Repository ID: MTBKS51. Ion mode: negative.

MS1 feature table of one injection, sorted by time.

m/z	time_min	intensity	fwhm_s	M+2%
881.620	16.42	3.4e1	7	-
719.539	16.42	2.9e1	3	-
264.170	16.42	2.1e1	3	-
1023.697	16.42	1.8e1	4	-
509.348	16.43	5.8e1	5	-
1028.536	16.43	4.4e1	6	-
918.680	16.43	2.9e1	5	-
1008.754	16.43	1.9e1	4	-
620.182	16.44	4.2e1	3	-
1021.721	16.44	3.2e1	6	-
409.281	16.44	2.5e1	5	-
944.697	16.44	2.3e1	7	-
1078.785	16.44	2.1e1	4	-
176.839	16.44	1.6e1	5	-
727.502	16.45	3.8e1	7	-
658.153	16.45	2.3e1	7	-
325.188	16.46	2.7e1	9	-
1009.755	16.46	2.0e1	7	-
817.590	16.46	1.8e1	5	-
494.104	16.46	3.5e1	14	-
935.651	16.46	1.7e1	4	-
927.703	16.47	3.1e1	5	-
1091.752	16.47	2.3e1	3	-
728.520	16.47	2.3e1	3	-
409.273	16.47	1.8e1	4	-
779.637	16.47	1.6e1	3	-
710.586	16.47	1.3e1	6	-
883.651	16.48	5.0e1	10	-
199.853	16.48	2.7e1	4	-
293.185	16.48	2.3e1	4	-
225.795	16.48	2.0e1	4	-
125.929	16.48	1.9e1	11	-
920.462	16.48	1.7e1	5	-
155.866	16.48	1.5e1	10	-
164.837	16.49	5.7e1	20	-
714.476	16.49	5.2e1	5	-
615.466	16.49	3.1e1	4	-
406.271	16.50	5.5e1	26	-
221.846	16.50	4.7e1	4	-
713.189	16.50	2.7e1	4	-
